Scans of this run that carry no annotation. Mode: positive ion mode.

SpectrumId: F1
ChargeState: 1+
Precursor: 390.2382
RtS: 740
mz: [223.1655, 306.2852, 307.2109, 307.8939, 334.3612, 362.3546, 372.3704]
i: [4, 100, 21, 1, 1, 6, 3]

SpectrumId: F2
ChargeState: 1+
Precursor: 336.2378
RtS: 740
mz: [123.1360, 124.1046, 139.0975, 156.8774, 178.2312, 217.2607, 218.2520, 219.0646, 233.2901, 235.2777, 252.2750, 262.2784, 265.2854, 267.3187, 271.9489, 277.3062, 282.3041, 288.9091, 292.1824, 300.3165, 305.2582, 318.3399, 319.3091]
i: [3, 2, 2, 1, 1, 1, 4, 2, 7, 6, 2, 2, 11, 3, 3, 2, 1, 2, 4, 3, 1, 100, 12]

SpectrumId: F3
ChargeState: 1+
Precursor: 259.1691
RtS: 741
mz: [83.1170, 128.9161, 137.1170, 137.9885, 139.1063, 145.1496, 147.0843, 149.0623, 159.1647, 161.1804, 163.1752, 169.2151, 173.2097, 175.1578, 175.8359, 185.1874, 189.1620, 190.0457, 191.2065, 197.2497, 199.2198, 201.2406, 202.0262, 203.1396, 203.8459, 213.2698, 215.2297, 217.2558, 223.2680, 227.1894, 241.2635, 242.2435]
i: [2, 2, 11, 1, 1, 2, 2, 100, 2, 6, 8, 4, 6, 14, 3, 23, 18, 3, 3, 3, 11, 20, 5, 83, 23, 13, 9, 29, 5, 2, 99, 11]

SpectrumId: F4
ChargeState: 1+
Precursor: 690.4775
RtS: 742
mz: [227.2331, 299.3580, 424.3726, 475.4991, 520.5109, 536.6114, 550.0079, 550.7371, 551.6879, 560.6036, 562.5197, 571.5429, 576.6885, 577.6101, 578.5194, 579.5659, 588.7136, 616.5225, 618.5397, 619.4149, 630.7251, 643.0685, 643.6782, 644.6498, 646.5756, 655.6817, 658.6586, 660.8218, 671.8022, 672.7227, 673.7037, 674.8714, 675.6768, 676.6328, 681.4897, 682.1978]
i: [3, 9, 3, 2, 3, 6, 3, 6, 3, 4, 4, 2, 3, 24, 80, 6, 5, 5, 17, 3, 6, 3, 91, 9, 3, 3, 4, 3, 4, 27, 12, 2, 100, 12, 7, 4]

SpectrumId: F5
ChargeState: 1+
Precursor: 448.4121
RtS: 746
mz: [99.1160, 140.1600, 140.8270, 179.1213, 289.3336, 301.2339, 308.7341, 310.3599, 322.3916, 325.1764, 338.1332, 343.4155, 351.4044, 367.4149, 371.3973, 374.4316, 385.4401, 390.4362, 392.4221, 402.4615, 403.4766, 412.4557, 414.4159, 429.5074, 430.5009, 431.4117, 432.3855]
i: [2, 100, 12, 2, 2, 6, 4, 6, 2, 2, 2, 3, 4, 2, 1, 1, 9, 68, 9, 2, 10, 5, 2, 2, 33, 20, 6]

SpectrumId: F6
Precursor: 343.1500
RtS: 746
mz: [95.0848, 97.1010, 121.0289, 121.1013, 123.0795, 135.0802, 140.1436, 149.0593, 150.0627, 151.0650, 161.1312, 205.0854, 210.2519, 215.1055, 219.1009, 220.1043, 221.0802, 221.1065, 221.1495, 223.0726, 263.0933, 273.9534, 281.2445, 285.1845, 287.0671, 287.1660, 301.2153, 312.2889, 325.1821, 325.2152, 325.2507, 325.2906]
i: [4, 3, 6, 5, 4, 6, 9, 100, 14, 8, 5, 21, 3, 5, 33, 82, 27, 67, 4, 4, 4, 4, 7, 11, 20, 7, 4, 5, 9, 13, 4, 6]

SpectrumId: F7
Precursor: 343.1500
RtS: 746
mz: [149.0550, 167.1472, 169.0283, 177.2263, 187.2300, 189.2271, 199.1691, 205.2333, 215.2448, 217.2709, 219.1359, 220.1984, 221.1822, 227.2875, 243.2778, 245.2776, 255.2826, 257.3162, 259.2998, 269.3120, 273.2682, 283.3328, 285.3387, 287.3443, 297.3197, 298.3209, 307.3508, 311.3232, 324.3521, 325.3281, 326.3196]
i: [93, 4, 3, 3, 3, 3, 3, 14, 4, 4, 23, 54, 84, 3, 5, 3, 3, 3, 7, 17, 8, 11, 12, 30, 8, 9, 6, 6, 13, 100, 22]

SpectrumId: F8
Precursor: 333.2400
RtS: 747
mz: [121.0163, 123.1620, 133.0181, 149.1052, 151.1809, 183.2214, 189.2431, 201.0738, 203.1552, 205.2185, 211.2248, 217.2350, 219.2349, 221.1078, 231.2242, 233.2284, 237.2530, 245.2550, 249.2642, 255.2059, 261.2276, 263.3303, 265.2257, 269.3357, 273.2871, 274.1930, 275.3041, 277.3287, 287.3505, 297.3701, 303.2809, 315.3220, 316.2722]
i: [1, 3, 1, 6, 2, 1, 1, 1, 2, 7, 9, 4, 3, 1, 5, 2, 1, 6, 2, 12, 1, 6, 5, 2, 31, 2, 5, 9, 8, 5, 2, 100, 7]

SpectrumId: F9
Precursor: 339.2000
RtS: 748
mz: [123.1380, 135.0334, 137.1798, 140.1122, 149.1910, 163.1727, 169.1513, 177.2212, 179.2261, 181.1619, 183.1642, 189.0452, 199.1552, 217.1949, 223.2755, 251.3069, 253.0908, 294.3321, 298.3224, 304.2969, 310.3402, 321.4005, 324.3333]
i: [6, 2, 3, 4, 7, 2, 2, 2, 2, 2, 3, 3, 4, 16, 1, 2, 3, 2, 2, 2, 1, 100, 2]

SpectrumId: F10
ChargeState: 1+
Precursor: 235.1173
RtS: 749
mz: [97.1128, 97.9817, 109.1499, 113.0949, 135.1383, 135.9506, 141.1100, 149.1028, 167.1545, 175.9822, 179.1797, 190.1927, 192.1941, 193.2369, 203.1966, 215.1956, 217.2608, 218.1222]
i: [3, 3, 11, 9, 24, 2, 2, 26, 24, 4, 45, 3, 2, 10, 1, 2, 100, 6]

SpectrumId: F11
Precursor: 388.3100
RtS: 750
mz: [163.1619, 284.3164, 304.3409, 332.3126, 340.4025, 343.3133, 353.4307, 355.4107, 356.3930, 369.4550, 370.4456, 371.4417, 373.3943]
i: [4, 1, 2, 3, 1, 13, 2, 8, 1, 2, 11, 100, 6]

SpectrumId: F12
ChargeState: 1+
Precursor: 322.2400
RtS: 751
mz: [149.1811, 151.1828, 156.0601, 167.1151, 178.1736, 179.2277, 229.0838, 262.7243, 264.2741, 276.3040, 279.1844, 294.3090, 303.3598]
i: [22, 23, 15, 20, 17, 18, 12, 24, 75, 27, 21, 50, 100]

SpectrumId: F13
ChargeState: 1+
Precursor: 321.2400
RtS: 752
mz: [123.1482, 127.0994, 135.1658, 137.1006, 149.1915, 165.1712, 179.2203, 187.2256, 195.1510, 199.2330, 209.1806, 235.2415, 243.2685, 245.2153, 247.2109, 253.3060, 261.2135, 263.2940, 285.3020, 303.3087]
i: [7, 3, 2, 3, 6, 4, 4, 2, 12, 2, 7, 3, 2, 6, 4, 3, 7, 32, 11, 100]

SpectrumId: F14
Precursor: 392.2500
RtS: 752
mz: [207.1127, 224.1398, 289.1787, 290.1820, 306.1811, 307.1841, 308.1971, 309.1697, 364.2543, 374.2428, 392.2486]
i: [2, 1, 2, 6, 13, 37, 100, 1, 1, 56, 85]

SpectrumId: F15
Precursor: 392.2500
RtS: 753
mz: [289.2471, 290.2741, 306.2816, 307.2928, 308.2913, 309.1585, 363.3483, 374.3581, 375.2448]
i: [8, 5, 7, 25, 24, 2, 2, 100, 4]

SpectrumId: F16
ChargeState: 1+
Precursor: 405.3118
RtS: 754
mz: [123.1263, 124.1445, 151.1460, 153.1728, 155.2015, 169.1957, 170.1967, 183.2312, 219.2618, 220.2780, 237.2762, 238.2861, 247.2854, 265.3159, 277.3198, 283.1835, 306.3594, 321.3054, 331.3761, 332.3687, 333.3036, 345.3560, 346.3886, 347.4151, 348.3708, 349.2856, 359.4125, 360.3858, 361.4443, 363.3949, 369.4374, 370.4550, 373.4152, 377.4349, 387.4411, 388.3982]
i: [3, 3, 4, 2, 5, 30, 100, 2, 24, 15, 14, 9, 2, 4, 5, 2, 4, 3, 8, 63, 5, 7, 4, 17, 6, 12, 6, 8, 4, 5, 6, 3, 7, 5, 82, 9]

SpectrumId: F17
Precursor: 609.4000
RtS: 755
mz: [355.2355, 495.7171, 496.5265, 497.5426, 503.8176, 533.3796, 535.6185, 547.9130, 549.5215, 551.5578, 573.5856, 575.7825, 577.4573, 579.2940, 590.6412, 591.6721, 592.6095, 599.8027, 601.1188, 602.3169]
i: [3, 2, 6, 4, 1, 3, 1, 1, 2, 5, 2, 1, 3, 1, 2, 8, 33, 2, 100, 1]

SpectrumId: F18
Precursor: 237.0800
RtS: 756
mz: [95.0855, 107.0852, 109.1009, 116.9678, 121.1007, 123.1163, 134.9782, 149.0593, 152.9887, 163.1476, 179.1432, 195.0356, 209.0805, 219.1372, 219.1738, 219.2102, 237.0827]
i: [1, 1, 2, 56, 1, 1, 8, 2, 2, 1, 2, 100, 1, 4, 3, 2, 11]

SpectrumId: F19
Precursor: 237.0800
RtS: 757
mz: [109.0845, 115.1232, 125.1602, 135.1545, 139.1732, 140.1808, 163.1857, 167.1506, 167.9173, 191.2161, 193.2218, 195.1367, 209.1574, 220.1727]
i: [4, 2, 1, 3, 4, 4, 5, 3, 1, 7, 4, 100, 3, 4]

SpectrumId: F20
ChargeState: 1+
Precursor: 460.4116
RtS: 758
mz: [140.1652, 235.2837, 321.3967, 347.4239, 348.4198, 397.4327, 403.3982, 404.3463, 415.4922, 425.4454, 442.4575, 443.3482]
i: [11, 1, 27, 5, 100, 2, 4, 17, 1, 1, 4, 2]

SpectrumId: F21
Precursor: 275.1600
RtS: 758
mz: [123.0508, 125.1175, 147.1120, 149.1445, 153.1557, 155.1622, 163.2135, 175.1968, 176.1613, 187.2140, 189.1875, 191.1673, 197.2025, 201.2053, 201.8662, 203.2309, 204.1837, 205.2503, 206.1546, 211.0992, 215.1609, 216.0813, 218.2693, 219.2494, 229.2469, 229.8659, 231.2465, 233.2470, 234.1584, 257.3061, 258.2770]
i: [2, 1, 1, 20, 8, 1, 8, 6, 2, 9, 8, 12, 2, 11, 2, 7, 1, 23, 2, 2, 12, 3, 5, 30, 21, 2, 16, 13, 1, 100, 7]

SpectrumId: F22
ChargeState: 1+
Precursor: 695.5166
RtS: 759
mz: [98.0963, 124.1118, 140.1431, 141.1510, 335.2576, 458.3958, 474.3892, 476.4052, 500.4047, 506.3438, 508.3583, 522.3748, 538.3710, 540.3848, 540.4771, 549.3820, 556.4694, 566.3638, 571.4830, 582.3819, 583.3879, 583.4779, 586.4661, 603.4717, 614.5128, 629.4850, 661.5107, 663.4913]
i: [2, 4, 41, 2, 1, 3, 4, 3, 2, 1, 3, 3, 1, 5, 2, 1, 4, 1, 1, 4, 3, 1, 4, 3, 1, 12, 100, 1]

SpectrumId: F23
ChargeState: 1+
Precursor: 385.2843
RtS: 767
mz: [138.1722, 149.1858, 213.2063, 233.2080, 255.2939, 265.2003, 267.3021, 269.3360, 273.3391, 281.2856, 283.2950, 296.3691, 297.3218, 301.3504, 311.3238, 312.3866, 315.3156, 325.3237, 326.2919, 328.4054, 329.3234, 335.0714, 337.4155, 338.3412, 340.3698, 341.3226, 351.3902, 352.3894, 353.3541, 357.3250, 367.4215, 368.4130]
i: [2, 6, 4, 2, 5, 6, 2, 3, 4, 4, 7, 8, 3, 4, 18, 2, 10, 9, 2, 3, 10, 6, 2, 3, 7, 3, 6, 6, 16, 2, 100, 21]

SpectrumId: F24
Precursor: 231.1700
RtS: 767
mz: [135.1077, 147.0307, 161.1846, 171.0721, 175.0271, 176.1737, 189.2123, 213.1942]
i: [13, 5, 13, 1, 100, 1, 11, 8]

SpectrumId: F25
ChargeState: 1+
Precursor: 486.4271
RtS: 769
mz: [140.1441, 263.3308, 345.3865, 347.4193, 374.4270, 375.3243, 385.3846, 405.4407, 413.4233, 422.3440, 423.4957, 426.2699, 428.4005, 430.8519, 441.4722, 451.4585, 454.5021, 458.5204, 468.4933, 469.4225]
i: [11, 1, 1, 32, 100, 5, 1, 3, 1, 3, 8, 2, 2, 14, 8, 3, 1, 1, 11, 10]

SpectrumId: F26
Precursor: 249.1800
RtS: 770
mz: [107.0491, 109.1010, 123.0803, 125.0955, 126.0993, 133.0645, 135.0801, 147.0801, 149.0593, 149.0957, 150.0627, 151.0751, 161.0960, 163.1115, 165.0907, 175.1115, 176.1149, 177.0906, 177.1272, 178.0940, 179.1065, 189.1268, 191.1427, 192.1102, 193.1220, 202.1310, 203.1426, 204.1464, 230.1618, 231.1748]
i: [8, 35, 6, 5, 5, 6, 100, 13, 12, 43, 4, 51, 11, 16, 12, 79, 4, 22, 13, 52, 46, 12, 5, 4, 36, 5, 5, 7, 18, 45]

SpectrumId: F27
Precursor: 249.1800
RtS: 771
mz: [109.1308, 123.1013, 135.1356, 135.9879, 137.1664, 140.1254, 149.1427, 152.0991, 161.9840, 163.1801, 175.2050, 176.2096, 179.1658, 191.2444, 193.2215, 206.2612, 208.0944, 229.2903, 230.2658]
i: [33, 7, 78, 6, 8, 4, 43, 5, 3, 19, 86, 12, 100, 24, 65, 5, 4, 3, 52]

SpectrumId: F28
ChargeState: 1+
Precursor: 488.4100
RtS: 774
mz: [140.1642, 141.0278, 222.2654, 375.4543, 376.4195, 377.3148, 425.5205, 430.3963, 431.7529, 432.4275, 443.4966, 456.4725, 460.6550, 470.4930, 471.4100]
i: [13, 1, 2, 23, 100, 7, 2, 1, 3, 1, 2, 1, 3, 6, 3]

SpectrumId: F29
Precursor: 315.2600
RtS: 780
mz: [74.0583, 101.1092, 123.1226, 135.1543, 138.1393, 149.0686, 156.1943, 175.1532, 185.0940, 187.1688, 189.1716, 193.1960, 201.2411, 203.2117, 217.1587, 225.2216, 229.2428, 231.1388, 237.7696, 245.3016, 250.9179, 253.2309, 255.2525, 257.2328, 259.2786, 269.3120, 270.7457, 273.3161, 278.9546, 287.3198, 288.0649, 297.2823, 298.8971, 300.3349, 306.8870]
i: [30, 5, 8, 3, 44, 11, 7, 3, 5, 8, 6, 12, 5, 4, 6, 6, 3, 11, 9, 8, 22, 3, 11, 16, 24, 5, 25, 11, 38, 24, 3, 100, 25, 3, 7]

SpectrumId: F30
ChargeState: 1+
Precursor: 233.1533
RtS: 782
mz: [107.1238, 121.1179, 135.0654, 135.8340, 147.1135, 149.0946, 151.1454, 161.1882, 163.2025, 164.1162, 165.1813, 173.0483, 175.1846, 176.0260, 177.1872, 187.1392, 189.1774, 191.2433, 203.1859, 205.1645, 205.8928, 215.2057, 216.1776]
i: [3, 6, 100, 6, 2, 49, 6, 2, 37, 1, 2, 3, 13, 3, 57, 13, 9, 33, 1, 25, 5, 73, 6]

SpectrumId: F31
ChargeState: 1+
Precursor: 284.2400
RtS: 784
mz: [85.1152, 138.1243, 140.1257, 142.1553, 181.1125, 193.2478, 201.2225, 202.1927, 210.2639, 211.2556, 220.2326, 221.2128, 228.2064, 249.2835, 257.2839, 267.3142, 269.2167]
i: [4, 4, 6, 5, 4, 4, 4, 4, 11, 5, 7, 4, 32, 12, 8, 100, 6]

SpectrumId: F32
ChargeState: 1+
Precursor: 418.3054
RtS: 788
mz: [123.1321, 137.1712, 139.1318, 167.1337, 209.2682, 271.2915, 292.2650, 293.1930, 297.3518, 305.3233, 330.3644, 333.3927, 334.3275, 335.3099, 344.3926, 355.3368, 357.3450, 358.2702, 360.3689, 361.3623, 362.2994, 371.4423, 373.4380, 375.3434, 376.3859, 382.3453, 386.3922, 399.4322, 400.4100, 401.3219]
i: [3, 2, 2, 2, 4, 2, 100, 6, 2, 3, 2, 3, 2, 8, 4, 10, 3, 4, 3, 5, 8, 2, 10, 5, 11, 4, 6, 9, 81, 8]

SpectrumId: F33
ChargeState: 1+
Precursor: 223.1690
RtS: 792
mz: [85.1192, 95.1293, 109.1057, 111.0903, 113.0096, 124.0804, 127.1556, 139.0655, 140.0454, 140.9319, 147.1127, 149.1760, 150.1876, 153.1478, 163.2124, 165.1801, 177.1181, 178.1992, 179.2083, 187.2041, 191.2029, 195.2460, 205.1700, 205.9295, 207.1972]
i: [2, 5, 9, 5, 2, 1, 4, 15, 9, 1, 13, 8, 2, 17, 10, 16, 23, 5, 6, 15, 4, 5, 100, 14, 4]

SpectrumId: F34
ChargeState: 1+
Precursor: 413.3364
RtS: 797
mz: [95.0841, 96.0811, 109.1010, 111.1286, 121.0297, 123.0411, 123.0807, 123.1167, 137.1331, 138.1266, 139.0713, 140.1431, 147.0555, 149.0590, 149.0952, 181.0839, 210.0161, 223.1665, 245.1137, 246.1233, 255.1069, 281.2079, 311.1840, 313.9837, 329.1707, 332.2641, 339.2496, 350.2676, 353.2353, 355.1491, 356.1566, 357.1614, 377.3202, 395.2184, 395.3033, 397.2254]
i: [2, 2, 3, 2, 2, 3, 3, 3, 3, 3, 3, 8, 2, 19, 2, 2, 2, 4, 3, 2, 2, 14, 4, 2, 3, 5, 9, 3, 4, 16, 100, 11, 3, 5, 3, 2]

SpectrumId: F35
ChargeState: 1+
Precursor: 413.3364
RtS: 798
mz: [149.1348, 227.2856, 255.2826, 269.3016, 281.3247, 283.3427, 291.3227, 301.2250, 313.3291, 325.3717, 339.3636, 340.3275, 353.3992, 356.3747, 367.4501, 368.4457, 370.4438, 377.4644, 378.4566, 379.4356, 380.4663, 381.4554, 395.4417, 396.4467]
i: [5, 3, 7, 4, 11, 5, 6, 5, 9, 5, 14, 2, 30, 36, 67, 100, 3, 8, 4, 3, 3, 7, 99, 39]

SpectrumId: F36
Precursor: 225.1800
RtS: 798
mz: [105.1303, 113.1263, 123.1500, 125.1183, 128.9865, 138.1489, 139.1795, 141.0998, 142.1008, 147.1522, 151.0965, 152.0600, 155.1880, 180.0346, 182.1845, 190.0203]
i: [6, 11, 100, 17, 3, 6, 11, 33, 3, 8, 44, 10, 16, 9, 28, 2]

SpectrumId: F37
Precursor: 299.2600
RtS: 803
mz: [95.0854, 99.0916, 100.0755, 107.0489, 109.1013, 117.1023, 123.1164, 135.0801, 149.0594, 149.0956, 155.0672, 163.1110, 175.1110, 177.0906, 177.1266, 187.1112, 201.1270, 215.1048, 215.1426, 225.1458, 227.1417, 229.1215, 229.1582, 239.1578, 240.2319, 241.1583, 243.1374, 243.1733, 255.1735, 256.2628, 257.1538, 257.1887, 271.2051, 271.2728, 281.1556, 281.1900]
i: [1, 5, 2, 13, 1, 1, 2, 100, 4, 4, 2, 3, 2, 2, 2, 3, 3, 2, 26, 3, 1, 3, 2, 1, 2, 3, 7, 2, 1, 2, 2, 1, 6, 3, 1, 4]

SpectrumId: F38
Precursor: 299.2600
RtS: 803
mz: [95.0946, 100.0712, 109.1223, 135.1114, 135.9194, 155.1481, 163.1465, 175.2218, 177.2052, 187.1607, 199.1850, 213.2090, 215.2558, 216.1203, 217.2093, 225.2011, 243.2477, 255.3157, 256.7711, 269.9344, 281.3303, 282.2257]
i: [1, 2, 3, 100, 3, 3, 6, 4, 9, 4, 2, 2, 32, 1, 1, 7, 29, 2, 2, 3, 43, 4]

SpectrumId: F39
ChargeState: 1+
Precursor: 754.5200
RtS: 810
mz: [90.0628, 91.0635, 117.0917, 118.1120, 121.0645, 131.0699, 133.0856, 134.0888, 135.0893, 147.0800, 148.0834, 149.0963, 165.0902, 166.0937, 177.1117, 178.1145, 184.9935, 191.1055, 210.0471, 210.1195, 217.1173, 233.1890, 234.1927, 235.1961, 260.2053, 277.2157, 278.2186, 279.2214, 309.3385, 324.1109, 451.0102, 525.1171, 529.9659, 531.2427, 569.5981, 665.2748]
i: [18, 4, 4, 3, 17, 7, 100, 24, 8, 12, 8, 5, 19, 7, 20, 9, 5, 3, 3, 5, 3, 35, 20, 9, 4, 43, 43, 16, 3, 3, 3, 3, 4, 3, 3, 4]

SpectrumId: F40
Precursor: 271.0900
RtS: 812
mz: [95.1078, 127.1678, 128.0972, 137.1540, 149.1541, 153.1568, 157.1752, 161.1594, 164.2065, 175.1706, 187.2239, 189.2301, 191.2292, 197.2354, 211.2569, 212.2364, 213.2175, 215.2438, 216.0601, 225.2715, 226.2581, 227.2476, 228.2776, 229.2486, 240.1950, 253.2796]
i: [4, 3, 6, 5, 8, 4, 4, 4, 3, 5, 6, 4, 5, 6, 8, 4, 8, 26, 7, 45, 3, 9, 5, 26, 3, 100]

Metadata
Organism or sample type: Homo sapiens
Instrument: LTQ Orbitrap Velos
Sample: material: primary human airway epithelial cells; time: 12 h; treatment: mock infection; method: lipidomics LC-MS/MS positive mode, HSS T3 column, LTQ Orbitrap Velos
Study: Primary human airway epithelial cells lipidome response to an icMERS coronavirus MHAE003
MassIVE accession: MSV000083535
